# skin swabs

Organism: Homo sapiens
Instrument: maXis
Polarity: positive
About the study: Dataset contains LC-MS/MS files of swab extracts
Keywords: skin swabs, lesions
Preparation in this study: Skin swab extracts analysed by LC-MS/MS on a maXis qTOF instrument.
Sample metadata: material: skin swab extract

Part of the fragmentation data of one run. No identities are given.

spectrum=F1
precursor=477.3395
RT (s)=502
    mz:89.059 | I:60
    mz:98.985 | I:36
    mz:133.082 | I:100
    mz:151.092 | I:34
    mz:153.154 | I:37
    mz:154.002 | I:36
    mz:175.139 | I:47
    mz:177.117 | I:41
    mz:205.105 | I:35
    mz:221.132 | I:41
    mz:223.105 | I:31
    mz:235.197 | I:32
    mz:243.142 | I:43
    mz:265.160 | I:32
    mz:276.160 | I:44
    mz:283.167 | I:32
    mz:297.319 | I:49
    mz:322.202 | I:45
    mz:348.179 | I:43
    mz:351.198 | I:90
    mz:352.189 | I:52
    mz:361.319 | I:44
    mz:365.165 | I:50
    mz:377.202 | I:43
    mz:455.324 | I:38
    mz:458.350 | I:34
    mz:461.315 | I:41
    mz:474.421 | I:59

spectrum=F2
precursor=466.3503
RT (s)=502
    mz:89.060 | I:74
    mz:97.103 | I:67
    mz:99.114 | I:24
    mz:113.129 | I:23
    mz:126.063 | I:25
    mz:133.085 | I:37
    mz:177.111 | I:100
    mz:199.123 | I:27
    mz:221.143 | I:26
    mz:228.084 | I:23
    mz:228.126 | I:19
    mz:243.177 | I:23
    mz:244.064 | I:20
    mz:248.158 | I:25
    mz:248.251 | I:21
    mz:280.819 | I:20
    mz:310.196 | I:27
    mz:340.218 | I:35
    mz:359.358 | I:23
    mz:385.357 | I:24
    mz:397.243 | I:51
    mz:415.243 | I:43
    mz:421.246 | I:21
    mz:455.327 | I:23
    mz:459.292 | I:26
    mz:463.353 | I:42
    mz:464.338 | I:23
    mz:464.443 | I:34

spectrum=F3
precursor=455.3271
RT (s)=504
    mz:125.052 | I:51
    mz:133.088 | I:100
    mz:144.076 | I:73
    mz:155.027 | I:54
    mz:177.106 | I:35
    mz:197.214 | I:31
    mz:210.103 | I:42
    mz:215.000 | I:51
    mz:217.143 | I:33
    mz:221.136 | I:87
    mz:228.127 | I:68
    mz:232.126 | I:46
    mz:249.175 | I:63
    mz:254.822 | I:31
    mz:270.288 | I:43
    mz:283.168 | I:36
    mz:286.078 | I:33
    mz:297.109 | I:33
    mz:323.205 | I:35
    mz:325.261 | I:43
    mz:336.252 | I:35
    mz:349.176 | I:36
    mz:370.231 | I:38
    mz:371.786 | I:35
    mz:412.942 | I:49
    mz:427.290 | I:46
    mz:437.238 | I:39
    mz:437.436 | I:33

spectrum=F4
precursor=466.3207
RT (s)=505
    mz:177.108 | I:100
    mz:228.119 | I:54
    mz:239.243 | I:81
    mz:256.821 | I:48
    mz:286.995 | I:73
    mz:298.038 | I:45
    mz:299.065 | I:69
    mz:310.873 | I:46
    mz:415.258 | I:56
    mz:439.841 | I:58
    mz:447.366 | I:79
    mz:455.833 | I:82
    mz:463.331 | I:29
    mz:464.308 | I:50

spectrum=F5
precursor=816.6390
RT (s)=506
    mz:77.105 | I:4
    mz:89.059 | I:10
    mz:133.084 | I:7
    mz:173.120 | I:3
    mz:177.105 | I:7
    mz:184.071 | I:8
    mz:277.131 | I:3
    mz:277.218 | I:3
    mz:310.192 | I:3
    mz:354.225 | I:4
    mz:360.026 | I:3
    mz:371.058 | I:3
    mz:444.301 | I:3
    mz:539.585 | I:4
    mz:584.361 | I:3
    mz:613.431 | I:3
    mz:687.451 | I:3
    mz:690.413 | I:4
    mz:756.605 | I:3
    mz:783.964 | I:3
    mz:785.511 | I:7
    mz:785.569 | I:6
    mz:786.059 | I:3
    mz:800.594 | I:3
    mz:814.549 | I:4
    mz:814.663 | I:6
    mz:815.005 | I:4
    mz:816.643 | I:100

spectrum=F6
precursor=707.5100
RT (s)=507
    mz:89.057 | I:2
    mz:133.083 | I:2
    mz:140.069 | I:1
    mz:166.131 | I:2
    mz:191.126 | I:2
    mz:205.142 | I:1
    mz:219.006 | I:2
    mz:233.169 | I:2
    mz:271.194 | I:1
    mz:273.145 | I:2
    mz:276.059 | I:1
    mz:313.191 | I:2
    mz:350.265 | I:2
    mz:387.232 | I:1
    mz:401.237 | I:2
    mz:447.296 | I:1
    mz:546.272 | I:1
    mz:574.076 | I:2
    mz:592.069 | I:2
    mz:622.415 | I:1
    mz:666.978 | I:1
    mz:703.555 | I:3
    mz:704.528 | I:4
    mz:704.579 | I:4
    mz:705.485 | I:4
    mz:705.558 | I:2
    mz:705.657 | I:1
    mz:707.509 | I:100

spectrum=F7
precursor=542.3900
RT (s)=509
    mz:89.055 | I:15
    mz:101.090 | I:17
    mz:115.110 | I:85
    mz:117.089 | I:25
    mz:157.122 | I:17
    mz:159.134 | I:16
    mz:173.150 | I:100
    mz:175.128 | I:20
    mz:203.162 | I:17
    mz:214.153 | I:60
    mz:231.201 | I:20
    mz:232.202 | I:18
    mz:233.178 | I:17
    mz:241.139 | I:21
    mz:243.190 | I:24
    mz:251.191 | I:19
    mz:272.195 | I:16
    mz:289.239 | I:21
    mz:291.210 | I:15
    mz:301.219 | I:19
    mz:307.248 | I:24
    mz:357.222 | I:18
    mz:369.268 | I:22
    mz:387.269 | I:18
    mz:399.265 | I:16
    mz:429.280 | I:22
    mz:485.340 | I:18
    mz:487.323 | I:27

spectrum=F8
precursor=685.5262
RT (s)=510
    mz:99.118 | I:4
    mz:113.137 | I:4
    mz:115.081 | I:4
    mz:117.089 | I:24
    mz:127.145 | I:17
    mz:133.082 | I:8
    mz:135.076 | I:7
    mz:147.076 | I:4
    mz:163.111 | I:7
    mz:175.132 | I:7
    mz:177.111 | I:7
    mz:193.120 | I:16
    mz:233.185 | I:7
    mz:251.157 | I:10
    mz:261.219 | I:100
    mz:262.223 | I:26
    mz:301.253 | I:8
    mz:302.259 | I:5
    mz:309.217 | I:12
    mz:319.260 | I:45
    mz:320.262 | I:14
    mz:338.904 | I:4
    mz:377.302 | I:14
    mz:667.536 | I:20
    mz:668.542 | I:6
    mz:683.398 | I:6
    mz:683.527 | I:6
    mz:683.634 | I:6

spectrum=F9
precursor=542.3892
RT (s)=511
    mz:81.031 | I:15
    mz:83.084 | I:10
    mz:115.110 | I:100
    mz:117.087 | I:19
    mz:118.093 | I:8
    mz:173.152 | I:72
    mz:174.151 | I:8
    mz:214.155 | I:38
    mz:215.163 | I:9
    mz:231.192 | I:51
    mz:233.176 | I:15
    mz:255.254 | I:12
    mz:272.193 | I:10
    mz:272.696 | I:9
    mz:289.236 | I:25
    mz:290.240 | I:8
    mz:301.219 | I:8
    mz:302.057 | I:10
    mz:312.223 | I:12
    mz:313.199 | I:10
    mz:347.277 | I:27
    mz:348.279 | I:19
    mz:370.298 | I:8
    mz:371.236 | I:14
    mz:372.241 | I:9
    mz:485.334 | I:9
    mz:539.607 | I:8
    mz:540.424 | I:8

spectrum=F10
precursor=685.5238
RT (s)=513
    mz:117.095 | I:3
    mz:127.149 | I:10
    mz:163.111 | I:8
    mz:175.133 | I:9
    mz:177.126 | I:12
    mz:235.168 | I:4
    mz:237.166 | I:3
    mz:251.180 | I:3
    mz:261.220 | I:100
    mz:262.224 | I:14
    mz:273.160 | I:3
    mz:309.211 | I:8
    mz:310.210 | I:3
    mz:319.259 | I:42
    mz:320.269 | I:13
    mz:377.307 | I:13
    mz:435.343 | I:5
    mz:683.568 | I:4
    mz:685.523 | I:20

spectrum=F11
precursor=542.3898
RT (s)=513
    mz:81.028 | I:68
    mz:115.074 | I:32
    mz:115.107 | I:57
    mz:116.114 | I:29
    mz:117.089 | I:100
    mz:164.078 | I:32
    mz:173.151 | I:94
    mz:175.136 | I:32
    mz:185.126 | I:29
    mz:191.121 | I:34
    mz:214.143 | I:35
    mz:225.034 | I:26
    mz:231.192 | I:53
    mz:233.174 | I:32
    mz:243.181 | I:70
    mz:244.121 | I:27
    mz:249.210 | I:26
    mz:310.227 | I:30
    mz:371.235 | I:37
    mz:388.270 | I:29
    mz:401.132 | I:29
    mz:401.260 | I:39
    mz:424.337 | I:27
    mz:463.399 | I:30
    mz:493.022 | I:27
    mz:539.534 | I:30
    mz:540.434 | I:35
    mz:542.385 | I:31

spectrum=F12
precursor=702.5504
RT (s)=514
    mz:135.079 | I:9
    mz:147.098 | I:7
    mz:151.070 | I:8
    mz:163.119 | I:8
    mz:177.134 | I:8
    mz:223.063 | I:10
    mz:228.120 | I:9
    mz:261.221 | I:80
    mz:262.219 | I:12
    mz:262.240 | I:9
    mz:266.994 | I:5
    mz:281.057 | I:10
    mz:291.201 | I:5
    mz:301.248 | I:5
    mz:319.262 | I:10
    mz:320.266 | I:9
    mz:445.278 | I:5
    mz:459.424 | I:5
    mz:471.088 | I:6
    mz:478.203 | I:6
    mz:493.363 | I:5
    mz:640.389 | I:5
    mz:659.420 | I:15
    mz:660.481 | I:6
    mz:685.512 | I:7
    mz:700.016 | I:6
    mz:700.963 | I:7
    mz:702.546 | I:100

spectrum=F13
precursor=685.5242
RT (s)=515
    mz:85.101 | I:6
    mz:107.047 | I:5
    mz:117.094 | I:10
    mz:127.146 | I:7
    mz:171.134 | I:6
    mz:175.110 | I:5
    mz:177.122 | I:5
    mz:191.142 | I:5
    mz:193.122 | I:17
    mz:194.125 | I:5
    mz:229.280 | I:5
    mz:233.180 | I:8
    mz:251.167 | I:6
    mz:257.247 | I:5
    mz:261.218 | I:100
    mz:262.225 | I:10
    mz:291.213 | I:5
    mz:301.250 | I:12
    mz:303.262 | I:8
    mz:309.201 | I:4
    mz:319.260 | I:52
    mz:320.265 | I:12
    mz:321.264 | I:6
    mz:359.044 | I:5
    mz:377.299 | I:9
    mz:435.367 | I:5
    mz:683.562 | I:6
    mz:685.525 | I:44

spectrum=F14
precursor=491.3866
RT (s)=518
    mz:85.102 | I:33
    mz:98.982 | I:48
    mz:114.095 | I:19
    mz:143.098 | I:15
    mz:190.893 | I:15
    mz:199.096 | I:13
    mz:226.129 | I:12
    mz:246.938 | I:15
    mz:249.259 | I:15
    mz:262.249 | I:12
    mz:267.269 | I:30
    mz:286.087 | I:36
    mz:361.166 | I:13
    mz:365.248 | I:47
    mz:367.241 | I:19
    mz:410.374 | I:17
    mz:428.355 | I:10
    mz:447.409 | I:15
    mz:450.958 | I:11
    mz:451.342 | I:15
    mz:451.358 | I:17
    mz:463.863 | I:10
    mz:469.795 | I:17
    mz:470.797 | I:20
    mz:475.393 | I:19
    mz:489.386 | I:20
    mz:489.803 | I:12
    mz:491.391 | I:100

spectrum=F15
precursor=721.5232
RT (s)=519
    mz:159.137 | I:2
    mz:201.045 | I:1
    mz:213.219 | I:1
    mz:234.145 | I:1
    mz:243.114 | I:2
    mz:264.097 | I:1
    mz:271.148 | I:1
    mz:278.207 | I:2
    mz:290.213 | I:2
    mz:319.136 | I:2
    mz:331.176 | I:3
    mz:332.177 | I:1
    mz:332.193 | I:2
    mz:333.249 | I:2
    mz:347.163 | I:2
    mz:383.973 | I:1
    mz:436.090 | I:1
    mz:458.164 | I:1
    mz:513.950 | I:1
    mz:517.343 | I:2
    mz:553.420 | I:1
    mz:556.294 | I:2
    mz:560.149 | I:2
    mz:605.866 | I:1
    mz:636.419 | I:2
    mz:719.794 | I:2
    mz:719.951 | I:2
    mz:721.521 | I:100

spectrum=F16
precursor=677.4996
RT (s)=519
    mz:90.970 | I:3
    mz:113.059 | I:2
    mz:186.092 | I:3
    mz:199.091 | I:2
    mz:228.111 | I:3
    mz:242.962 | I:2
    mz:245.128 | I:3
    mz:282.280 | I:3
    mz:287.143 | I:3
    mz:373.310 | I:3
    mz:389.249 | I:4
    mz:422.838 | I:3
    mz:425.204 | I:4
    mz:451.338 | I:2
    mz:460.856 | I:2
    mz:505.298 | I:2
    mz:513.385 | I:2
    mz:549.302 | I:3
    mz:551.362 | I:3
    mz:584.139 | I:2
    mz:612.368 | I:2
    mz:622.790 | I:3
    mz:632.655 | I:3
    mz:634.442 | I:3
    mz:635.246 | I:3
    mz:673.551 | I:3
    mz:675.530 | I:3
    mz:677.495 | I:100

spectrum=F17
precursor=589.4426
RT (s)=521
    mz:115.107 | I:4
    mz:117.087 | I:6
    mz:165.089 | I:4
    mz:173.150 | I:7
    mz:175.129 | I:6
    mz:189.147 | I:5
    mz:191.171 | I:4
    mz:247.850 | I:4
    mz:303.218 | I:4
    mz:368.997 | I:4
    mz:369.827 | I:5
    mz:387.033 | I:4
    mz:399.939 | I:3
    mz:416.331 | I:4
    mz:422.732 | I:6
    mz:464.313 | I:7
    mz:481.973 | I:5
    mz:545.278 | I:4
    mz:548.956 | I:4
    mz:552.458 | I:6
    mz:572.033 | I:4
    mz:572.445 | I:4
    mz:573.356 | I:4
    mz:586.510 | I:10
    mz:586.949 | I:6
    mz:587.547 | I:27
    mz:587.614 | I:3
    mz:589.446 | I:100

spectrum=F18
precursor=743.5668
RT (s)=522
    mz:107.049 | I:4
    mz:117.088 | I:19
    mz:119.048 | I:4
    mz:127.148 | I:8
    mz:135.079 | I:6
    mz:175.123 | I:6
    mz:177.126 | I:5
    mz:193.124 | I:8
    mz:219.168 | I:6
    mz:233.174 | I:11
    mz:244.169 | I:5
    mz:259.204 | I:4
    mz:261.219 | I:100
    mz:262.223 | I:23
    mz:291.211 | I:7
    mz:309.202 | I:19
    mz:310.210 | I:7
    mz:319.263 | I:59
    mz:320.266 | I:6
    mz:321.265 | I:5
    mz:377.304 | I:13
    mz:378.312 | I:9
    mz:435.338 | I:6
    mz:491.302 | I:4
    mz:493.397 | I:8
    mz:617.522 | I:5
    mz:741.559 | I:8
    mz:743.564 | I:22

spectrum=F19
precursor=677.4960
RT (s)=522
    mz:147.101 | I:2
    mz:173.077 | I:2
    mz:199.089 | I:3
    mz:200.971 | I:2
    mz:242.845 | I:2
    mz:259.112 | I:3
    mz:274.137 | I:2
    mz:287.152 | I:2
    mz:305.159 | I:2
    mz:331.168 | I:3
    mz:351.146 | I:2
    mz:375.223 | I:1
    mz:378.125 | I:1
    mz:479.259 | I:3
    mz:494.401 | I:1
    mz:503.308 | I:2
    mz:535.346 | I:1
    mz:546.360 | I:1
    mz:591.324 | I:1
    mz:591.380 | I:3
    mz:591.422 | I:2
    mz:593.387 | I:1
    mz:593.999 | I:2
    mz:674.997 | I:1
    mz:675.357 | I:3
    mz:675.539 | I:1
    mz:675.970 | I:2
    mz:677.493 | I:100

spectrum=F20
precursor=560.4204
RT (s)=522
    mz:99.080 | I:8
    mz:115.073 | I:16
    mz:115.113 | I:56
    mz:117.090 | I:86
    mz:118.092 | I:7
    mz:159.135 | I:10
    mz:173.152 | I:75
    mz:174.141 | I:11
    mz:174.160 | I:11
    mz:175.132 | I:100
    mz:176.133 | I:16
    mz:231.163 | I:12
    mz:232.205 | I:7
    mz:233.171 | I:38
    mz:234.174 | I:13
    mz:248.858 | I:7
    mz:278.215 | I:7
    mz:291.188 | I:7
    mz:291.214 | I:27
    mz:349.250 | I:11
    mz:350.263 | I:13
    mz:367.782 | I:7
    mz:407.299 | I:12
    mz:425.299 | I:7
    mz:483.351 | I:7
    mz:537.783 | I:7
    mz:541.392 | I:12
    mz:557.475 | I:7

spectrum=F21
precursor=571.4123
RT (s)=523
    mz:81.030 | I:37
    mz:101.093 | I:50
    mz:115.110 | I:81
    mz:117.089 | I:70
    mz:173.152 | I:100
    mz:174.153 | I:16
    mz:176.134 | I:13
    mz:185.135 | I:23
    mz:214.156 | I:27
    mz:231.194 | I:47
    mz:233.174 | I:25
    mz:243.177 | I:16
    mz:244.177 | I:22
    mz:251.180 | I:14
    mz:307.244 | I:11
    mz:347.273 | I:20
    mz:348.281 | I:15
    mz:369.261 | I:10
    mz:370.262 | I:12
    mz:371.241 | I:21
    mz:387.265 | I:10
    mz:485.340 | I:14
    mz:503.361 | I:10
    mz:545.367 | I:26
    mz:559.378 | I:10
    mz:568.473 | I:12
    mz:569.449 | I:18
    mz:571.408 | I:11

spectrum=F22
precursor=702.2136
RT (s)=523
    mz:79.056 | I:20
    mz:222.087 | I:17
    mz:223.063 | I:22
    mz:225.048 | I:23
    mz:266.999 | I:24
    mz:267.127 | I:20
    mz:271.154 | I:23
    mz:281.049 | I:45
    mz:297.077 | I:22
    mz:298.089 | I:17
    mz:299.062 | I:26
    mz:340.039 | I:19
    mz:343.007 | I:19
    mz:344.990 | I:20
    mz:356.070 | I:63
    mz:359.024 | I:55
    mz:371.041 | I:18
    mz:371.103 | I:47
    mz:372.101 | I:33
    mz:373.099 | I:27
    mz:429.097 | I:19
    mz:430.094 | I:24
    mz:445.113 | I:100
    mz:446.128 | I:28
    mz:472.378 | I:20
    mz:542.172 | I:17
    mz:699.538 | I:27
    mz:700.587 | I:27

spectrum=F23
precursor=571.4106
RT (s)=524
    mz:81.047 | I:23
    mz:101.094 | I:31
    mz:115.110 | I:73
    mz:116.119 | I:20
    mz:117.085 | I:22
    mz:139.074 | I:19
    mz:173.153 | I:100
    mz:174.157 | I:29
    mz:175.127 | I:26
    mz:184.108 | I:17
    mz:185.143 | I:17
    mz:186.137 | I:18
    mz:214.157 | I:63
    mz:231.198 | I:18
    mz:232.196 | I:32
    mz:243.177 | I:50
    mz:289.238 | I:31
    mz:311.218 | I:43
    mz:347.271 | I:25
    mz:371.238 | I:19
    mz:372.237 | I:32
    mz:387.269 | I:25
    mz:427.295 | I:32
    mz:429.282 | I:42
    mz:487.336 | I:19
    mz:505.329 | I:17
    mz:559.374 | I:17
    mz:569.442 | I:42

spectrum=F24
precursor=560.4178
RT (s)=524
    mz:87.042 | I:11
    mz:115.109 | I:66
    mz:117.090 | I:100
    mz:125.077 | I:10
    mz:146.111 | I:14
    mz:158.089 | I:10
    mz:158.114 | I:10
    mz:173.119 | I:11
    mz:173.153 | I:67
    mz:175.130 | I:92
    mz:207.159 | I:10
    mz:217.185 | I:10
    mz:225.886 | I:10
    mz:231.195 | I:14
    mz:232.194 | I:13
    mz:233.177 | I:40
    mz:257.173 | I:12
    mz:282.279 | I:13
    mz:289.229 | I:9
    mz:291.185 | I:14
    mz:291.209 | I:22
    mz:303.238 | I:9
    mz:337.226 | I:10
    mz:343.323 | I:13
    mz:352.055 | I:10
    mz:407.295 | I:10
    mz:435.107 | I:10
    mz:557.431 | I:12

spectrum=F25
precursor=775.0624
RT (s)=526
    mz:101.095 | I:23
    mz:115.109 | I:70
    mz:117.090 | I:68
    mz:139.153 | I:12
    mz:161.137 | I:11
    mz:173.151 | I:100
    mz:174.154 | I:16
    mz:175.131 | I:41
    mz:176.135 | I:12
    mz:215.150 | I:17
    mz:231.191 | I:35
    mz:233.174 | I:15
    mz:234.176 | I:24
    mz:273.243 | I:11
    mz:285.085 | I:12
    mz:289.250 | I:12
    mz:302.215 | I:13
    mz:307.252 | I:16
    mz:330.238 | I:16
    mz:367.259 | I:11
    mz:371.240 | I:11
    mz:411.097 | I:11
    mz:501.334 | I:15
    mz:544.381 | I:15
    mz:694.966 | I:11
    mz:736.532 | I:13
    mz:772.167 | I:13
    mz:773.507 | I:14

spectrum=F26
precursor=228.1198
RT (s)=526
    mz:111.111 | I:11
    mz:155.138 | I:10
    mz:182.155 | I:4
    mz:185.209 | I:10
    mz:195.182 | I:10
    mz:200.978 | I:16
    mz:204.987 | I:10
    mz:213.075 | I:6
    mz:228.120 | I:100

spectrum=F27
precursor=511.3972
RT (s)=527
    mz:101.070 | I:5
    mz:173.138 | I:2
    mz:197.189 | I:4
    mz:214.097 | I:5
    mz:227.126 | I:6
    mz:285.835 | I:7
    mz:304.086 | I:5
    mz:348.952 | I:6
    mz:381.790 | I:4
    mz:381.814 | I:6
    mz:387.218 | I:3
    mz:417.191 | I:4
    mz:426.868 | I:3
    mz:449.963 | I:3
    mz:472.756 | I:4
    mz:472.971 | I:4
    mz:494.456 | I:3
    mz:495.464 | I:2
    mz:495.720 | I:3
    mz:511.394 | I:100

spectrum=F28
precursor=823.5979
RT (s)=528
    mz:156.883 | I:3
    mz:158.039 | I:3
    mz:159.134 | I:3
    mz:183.099 | I:2
    mz:228.120 | I:3
    mz:229.122 | I:2
    mz:313.195 | I:4
    mz:329.191 | I:3
    mz:341.996 | I:3
    mz:343.210 | I:2
    mz:359.062 | I:2
    mz:398.248 | I:2
    mz:398.728 | I:2
    mz:445.278 | I:4
    mz:483.359 | I:2
    mz:494.261 | I:2
    mz:504.321 | I:2
    mz:522.344 | I:2
    mz:573.636 | I:2
    mz:595.405 | I:2
    mz:603.397 | I:2
    mz:638.180 | I:2
    mz:673.419 | I:2
    mz:749.512 | I:2
    mz:820.650 | I:3
    mz:821.585 | I:5
    mz:822.074 | I:2
    mz:823.590 | I:100

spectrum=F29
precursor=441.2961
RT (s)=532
    mz:182.130 | I:83
    mz:190.905 | I:16
    mz:201.183 | I:78
    mz:209.163 | I:56
    mz:236.125 | I:51
    mz:244.223 | I:65
    mz:358.138 | I:100
    mz:381.339 | I:57
    mz:400.820 | I:76
    mz:416.155 | I:50
    mz:419.971 | I:38
    mz:421.207 | I:31
    mz:424.439 | I:58
    mz:438.514 | I:57
    mz:439.512 | I:34

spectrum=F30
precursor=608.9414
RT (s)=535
    mz:81.032 | I:48
    mz:99.081 | I:25
    mz:115.110 | I:75
    mz:147.103 | I:25
    mz:156.149 | I:27
    mz:157.103 | I:22
    mz:173.153 | I:100
    mz:214.152 | I:42
    mz:228.116 | I:27
    mz:233.181 | I:58
    mz:243.176 | I:83
    mz:244.168 | I:25
    mz:269.245 | I:28
    mz:272.194 | I:61
    mz:272.702 | I:23
    mz:273.165 | I:23
    mz:309.336 | I:29
    mz:369.249 | I:26
    mz:414.822 | I:25
    mz:430.290 | I:29
    mz:550.629 | I:26
    mz:591.580 | I:24
    mz:605.427 | I:24
    mz:606.471 | I:28
    mz:606.691 | I:42
